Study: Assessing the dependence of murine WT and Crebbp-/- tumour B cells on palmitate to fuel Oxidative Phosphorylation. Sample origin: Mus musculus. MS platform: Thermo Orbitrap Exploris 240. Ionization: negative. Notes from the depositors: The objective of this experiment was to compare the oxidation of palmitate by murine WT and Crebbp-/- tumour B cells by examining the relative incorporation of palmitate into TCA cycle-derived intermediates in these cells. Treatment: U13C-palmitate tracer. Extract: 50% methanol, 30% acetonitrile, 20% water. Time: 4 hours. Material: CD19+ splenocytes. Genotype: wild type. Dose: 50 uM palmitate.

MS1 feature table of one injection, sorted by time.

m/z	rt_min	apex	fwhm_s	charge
182.075	7.02	5.7e4	5	-
392.032	7.02	5.3e4	29	-
527.133	7.02	5.3e4	24	-
380.186	7.02	4.9e4	23	-
328.155	7.02	4.2e4	36	-
189.140	7.02	3.6e4	74	-
358.142	7.02	3.5e4	22	-
355.098	7.04	2.8e5	26	-
272.019	7.04	1.3e5	26	-
165.058	7.04	8.4e4	7	-
410.042	7.04	7.5e4	29	-
411.090	7.04	6.8e4	28	-
395.090	7.04	5.3e4	25	-
305.994	7.04	4.7e4	27	-
268.071	7.04	4.4e4	27	-
206.047	7.06	5.3e5	29	-
343.063	7.06	2.0e5	25	-
174.955	7.06	1.4e5	24	-
298.914	7.06	8.5e4	29	-
95.976	7.06	6.1e4	7	-
265.148	7.06	4.2e4	35	-
236.005	7.06	3.7e4	40	-
266.011	7.06	3.5e4	24	-
215.129	7.06	3.4e4	30	-
222.915	7.06	3.2e4	23	-
377.142	7.07	5.5e5	28	1
173.957	7.07	1.9e5	27	-
312.011	7.07	1.1e5	25	-
470.009	7.07	1.1e5	29	-
169.051	7.07	4.5e4	64	-
112.988	7.07	3.9e4	24	-
266.038	7.07	3.9e4	29	-
320.895	7.07	3.4e4	23	-
390.981	7.09	3.7e4	39	-
165.019	7.10	5.5e5	27	-
118.051	7.10	5.1e5	4	-
381.203	7.10	1.1e5	79	-
106.041	7.10	1.0e5	5	-
505.151	7.10	4.5e4	26	-
364.985	7.10	4.0e4	29	-
312.972	7.10	3.4e4	30	-
286.014	7.10	3.2e4	26	-
239.140	7.12	2.6e5	143	-
313.931	7.12	6.6e4	25	-
240.022	7.12	5.0e4	30	-
188.939	7.12	3.9e4	25	-
308.099	7.13	5.3e4	10	-
275.054	7.13	4.6e4	15	-
195.051	7.15	1.7e5	15	-
308.057	7.15	1.2e5	35	-
307.095	7.15	5.9e4	9	-
166.023	7.15	5.7e4	21	-
211.001	7.15	5.1e4	8	-
166.058	7.15	5.0e4	20	-
292.016	7.16	5.0e5	9	-
298.114	7.16	3.4e5	8	-
310.078	7.16	9.4e4	9	-
329.139	7.16	8.1e4	9	-
166.051	7.16	6.2e4	16	-
369.993	7.16	5.8e4	9	-
239.115	7.16	5.4e4	9	-
293.016	7.16	5.3e4	8	-
174.962	7.16	3.2e4	22	-
220.936	7.18	5.3e4	27	-
246.057	7.20	4.2e5	4	-
135.971	7.20	1.1e5	151	-
224.013	7.20	1.1e5	4	-
328.925	7.20	5.1e4	34	-
80.012	7.20	4.5e4	86	-
301.023	7.20	4.5e4	75	-
194.940	7.21	5.0e4	28	-
207.050	7.21	3.3e4	27	-
129.019	7.23	6.7e5	137	-
349.161	7.23	1.4e5	12	1
179.056	7.23	1.1e5	14	-
235.954	7.23	1.0e5	31	-
113.024	7.23	9.5e4	37	-
248.058	7.23	3.9e4	9	-
299.118	7.23	3.8e4	7	-
377.983	7.23	3.6e4	23	-
203.056	7.23	3.6e4	21	-
274.177	7.23	3.5e4	6	-
111.045	7.23	3.5e4	162	-
260.058	7.23	3.2e4	45	-
191.020	7.24	6.6e5	42	-
147.030	7.24	4.6e5	41	-
154.947	7.24	3.3e5	26	-
122.968	7.24	6.2e4	28	-
162.960	7.24	4.6e4	27	-
358.880	7.24	4.4e4	26	-
71.014	7.26	2.1e5	122	-
254.015	7.26	2.0e5	28	-
390.144	7.26	7.3e4	11	-
361.007	7.26	6.2e4	16	-
155.947	7.26	3.9e4	28	-
143.035	7.27	1.2e5	117	-
191.035	7.27	7.9e4	66	-
83.014	7.27	5.8e4	115	-
568.165	7.27	4.6e4	4	-
313.051	7.29	3.9e5	6	1
572.080	7.29	2.1e5	9	1
546.183	7.29	1.2e5	6	-
167.054	7.29	5.3e4	9	-
197.082	7.29	4.4e4	103	-
524.139	7.29	4.1e4	4	-
269.964	7.29	3.6e4	4	-
383.047	7.29	3.3e4	25	-
116.929	7.30	6.5e5	4	-
246.057	7.30	3.7e5	4	-
272.883	7.30	3.4e5	4	-
217.030	7.30	2.6e5	4	-
195.906	7.30	1.8e5	4	-
165.058	7.30	9.7e4	11	-
353.043	7.30	7.3e4	6	-
693.180	7.30	6.7e4	4	-
242.052	7.30	5.4e4	18	-
229.972	7.30	4.7e4	5	-
130.023	7.30	4.6e4	99	-
453.927	7.30	4.2e4	4	-
126.003	7.32	5.9e5	4	-
375.950	7.32	3.9e5	7	1
482.092	7.32	3.0e5	6	-
299.969	7.32	1.7e5	8	-
310.997	7.32	1.1e5	6	-
671.198	7.32	8.4e4	6	-
629.089	7.32	5.8e4	4	-
796.213	7.32	5.8e4	6	-
364.092	7.32	4.3e4	9	-
403.556	7.32	3.9e4	10	-
285.536	7.32	3.5e4	6	-
460.110	7.34	2.1e5	17	-
732.122	7.34	1.3e5	6	-
479.924	7.34	1.0e5	6	1
857.137	7.34	8.7e4	6	-
127.040	7.34	5.7e4	175	-
211.010	7.34	4.1e4	146	-
585.125	7.35	4.6e5	15	-
125.011	7.35	4.0e5	5	-
401.946	7.35	2.3e5	16	-
419.957	7.35	8.8e4	20	-
587.119	7.35	8.2e4	14	-
668.031	7.35	7.6e4	13	-
400.950	7.35	7.4e4	17	-
648.044	7.35	7.1e4	12	-
304.980	7.35	6.2e4	17	-
403.943	7.35	3.8e4	14	-
305.074	7.35	3.8e4	19	-
316.034	7.37	4.8e5	15	-
710.139	7.37	3.0e5	13	1
124.011	7.37	7.0e4	11	-
808.118	7.37	3.9e4	7	-
521.033	7.38	4.9e5	13	1
79.957	7.38	2.9e5	6	-
771.063	7.38	2.5e5	12	1
854.625	7.38	6.7e4	8	2
396.006	7.38	5.1e4	15	-
124.012	7.38	4.6e4	11	-
157.123	7.40	4.1e5	4	-
374.037	7.40	1.2e5	11	-
792.118	7.40	7.7e4	6	1
402.946	7.40	5.3e4	16	-
536.997	7.40	3.6e4	13	-
537.008	7.40	3.3e4	11	-
125.007	7.41	2.6e5	10	-
811.588	7.41	1.5e5	7	1
341.979	7.41	7.7e4	13	-
812.090	7.41	6.9e4	6	2
822.580	7.41	6.9e4	6	1
83.232	7.41	4.0e4	6	-
79.957	7.43	2.7e5	6	-
835.154	7.43	2.1e5	12	1
896.078	7.43	1.4e5	9	1
125.004	7.43	1.2e5	9	-
885.087	7.43	9.1e4	6	2
874.596	7.43	8.9e4	6	1
250.021	7.43	7.1e4	10	-
317.038	7.43	5.2e4	13	-
254.034	7.43	4.8e4	14	-
235.170	7.43	3.3e4	79	-
130.051	7.44	3.5e5	11	1
298.024	7.44	8.8e4	14	-
166.066	7.44	3.5e4	75	-
646.048	7.46	3.0e5	12	1
300.039	7.46	2.9e5	11	1
174.017	7.46	2.2e5	15	-
586.128	7.46	7.4e4	14	-
165.021	7.46	4.1e4	4	-
147.030	7.47	3.3e5	7	-
506.218	7.47	9.3e4	18	-
136.863	7.47	3.6e4	12	-
167.053	7.47	3.2e4	9	-
318.096	7.49	1.8e5	8	-
171.006	7.49	1.2e5	9	-
396.018	7.49	9.3e4	15	-
523.028	7.49	8.2e4	13	-
472.014	7.49	4.7e4	13	-
435.929	7.49	4.3e4	11	-
408.044	7.49	3.8e4	14	-
226.007	7.49	3.4e4	48	-
150.112	7.49	3.3e4	41	-
